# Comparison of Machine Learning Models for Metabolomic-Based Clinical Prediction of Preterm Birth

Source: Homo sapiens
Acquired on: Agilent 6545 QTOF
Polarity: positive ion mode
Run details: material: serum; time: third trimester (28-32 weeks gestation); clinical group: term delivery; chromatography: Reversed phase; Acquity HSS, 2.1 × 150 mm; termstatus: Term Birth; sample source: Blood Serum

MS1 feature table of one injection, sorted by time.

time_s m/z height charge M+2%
517 469.286 9.8e2 - -
517 317.195 8.8e2 - -
517 593.869 6.3e2 - -
517 308.125 1.0e3 - -
517 353.191 6.5e2 - -
518 355.147 1.2e3 - -
518 209.117 8.3e2 - -
518 286.143 6.3e2 - -
518 195.583 2.6e3 2 -
518 277.140 1.3e3 - -
518 315.155 1.3e3 - -
518 349.161 9.2e2 - -
518 349.194 6.9e2 - -
518 379.207 1.4e3 1 -
518 305.171 1.3e3 - -
518 269.137 7.7e2 - -
518 265.140 7.2e2 - -
519 571.354 1.2e3 - -
519 332.315 9.2e2 - -
519 252.122 3.2e3 1 -
519 107.085 1.0e3 - -
520 523.301 2.8e3 1 -
520 317.134 2.3e3 - -
520 261.145 2.1e3 - -
520 329.004 1.8e3 - -
520 352.983 1.6e3 - -
520 91.054 9.1e2 - -
520 313.125 8.9e2 - -
520 289.176 2.6e3 1 -
520 135.080 2.4e3 - -
520 165.572 2.1e3 - -
520 327.006 1.8e3 - -
520 119.085 1.4e3 - -
520 473.144 8.4e2 - -
520 451.163 6.6e2 - -
520 407.202 5.0e3 1 -
520 373.254 2.1e3 1 -
520 417.223 1.1e3 - -
520 365.192 9.9e2 - -
521 239.124 2.2e3 1 -
521 98.984 1.6e3 - -
521 212.200 9.7e2 - -
521 447.273 1.2e3 2 -
521 269.171 6.7e2 - -
521 312.156 9.5e2 - -
521 339.213 9.1e2 - -
522 185.116 6.2e2 - -
522 164.077 2.1e3 2 -
522 425.260 1.5e3 - -
522 327.155 9.6e2 - -
522 241.074 9.0e2 - -
522 255.194 8.9e2 - -
522 373.152 8.5e2 - -
522 125.095 7.2e2 - -
522 184.590 2.5e3 - -
522 271.189 2.2e3 1 -
522 237.184 6.6e2 - -
523 257.174 3.1e3 1 -
523 549.343 1.1e3 2 -
523 527.328 1.0e3 - -
523 200.106 2.3e3 2 -
523 330.299 1.5e3 1 -
524 403.247 2.0e3 - -
524 415.151 1.3e3 - -
524 186.185 1.2e3 - -
524 341.171 1.2e3 - -
524 329.171 7.3e2 - -
524 324.216 1.4e3 - -
524 425.762 7.8e2 - -
525 317.190 1.2e3 - -
525 363.176 4.4e3 1 -
525 195.583 1.7e3 - -
525 235.167 3.0e3 1 -
525 505.316 1.3e3 - -
526 309.159 4.2e3 1 -
526 323.109 6.8e2 - -
527 379.171 3.4e3 1 -
527 739.479 1.2e3 - -
527 237.145 1.1e3 - -
527 217.121 7.0e2 - -
527 452.187 6.7e2 - -
527 381.234 1.5e3 2 -
527 403.748 6.6e2 - -
528 323.181 1.2e3 - -
528 253.631 7.7e2 - -
528 490.289 7.6e2 - -
528 468.306 1.5e3 1 -
528 295.152 1.2e3 - -
528 453.179 8.1e2 - -
529 759.427 3.4e3 1 11
529 386.252 3.1e3 1 -
529 351.215 2.0e3 1 -
529 407.182 1.6e3 1 -
529 313.166 1.5e3 1 -
529 221.117 7.0e2 - -
529 695.453 2.2e3 1 -
529 224.603 2.0e3 2 -
529 351.110 6.5e2 - -
529 370.230 1.1e3 - -
529 195.137 7.1e2 - -
